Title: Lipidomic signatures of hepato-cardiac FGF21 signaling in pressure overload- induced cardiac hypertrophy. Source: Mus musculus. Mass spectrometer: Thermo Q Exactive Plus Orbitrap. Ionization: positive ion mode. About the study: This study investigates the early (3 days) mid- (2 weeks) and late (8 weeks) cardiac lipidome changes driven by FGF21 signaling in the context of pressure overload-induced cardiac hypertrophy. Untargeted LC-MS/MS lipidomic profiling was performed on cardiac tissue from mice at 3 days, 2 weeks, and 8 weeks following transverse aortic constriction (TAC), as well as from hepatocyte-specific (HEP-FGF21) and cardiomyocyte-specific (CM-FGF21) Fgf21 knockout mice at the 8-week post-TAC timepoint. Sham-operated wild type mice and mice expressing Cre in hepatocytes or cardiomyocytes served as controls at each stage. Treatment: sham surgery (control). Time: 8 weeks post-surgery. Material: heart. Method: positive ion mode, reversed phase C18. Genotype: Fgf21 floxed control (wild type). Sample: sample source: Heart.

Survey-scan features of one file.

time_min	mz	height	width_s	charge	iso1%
0.26	236.1836	3.9e5	13	-	-
0.26	245.1761	3.6e5	13	-	-
0.26	221.2013	3.5e5	17	-	-
0.26	283.2379	3.3e5	23	-	-
0.32	170.1289	3.8e5	25	-	-
0.41	279.1815	3.7e5	26	-	-
0.41	168.1215	3.2e5	25	-	-
0.54	202.1804	1.1e6	9	-	-
0.54	285.3344	4.3e5	19	-	-
0.57	816.7201	4.7e5	22	-	-
0.57	256.1908	4.6e5	45	-	-
0.57	186.1279	3.1e5	22	-	-
0.63	299.1816	5.7e5	15	-	-
0.66	184.0823	1.2e6	11	-	-
0.66	170.0664	9.3e5	11	-	-
0.66	229.2024	7.8e5	8	-	-
0.66	151.0355	5.3e5	10	-	-
0.66	186.1683	4.5e5	40	-	-
0.66	216.1709	4.0e5	15	-	-
0.66	281.2447	3.6e5	13	-	-
0.66	264.1820	3.6e5	17	-	-
0.69	267.2291	4.0e5	26	-	-
0.73	245.1761	3.7e5	21	-	-
0.73	275.1755	3.6e5	19	-	-
0.73	262.2027	3.0e5	11	-	-
0.79	293.1859	3.9e5	61	-	-
0.86	836.5954	4.5e5	32	-	-
0.86	285.2365	3.4e5	13	-	-
0.88	162.1125	5.2e5	19	-	-
0.88	231.1605	3.4e5	15	-	-
0.91	557.3991	5.7e5	7	-	-
0.91	283.2379	3.8e5	13	-	-
0.91	262.1994	3.8e5	15	-	-
0.98	279.1815	3.6e5	30	-	-
1.04	193.0974	4.1e5	21	-	-
1.11	233.1286	3.8e5	26	-	-
1.11	186.1279	3.6e5	11	-	-
1.11	180.1578	3.5e5	28	-	-
1.17	265.2101	5.3e5	77	-	-
1.20	285.3344	5.8e5	58	-	-
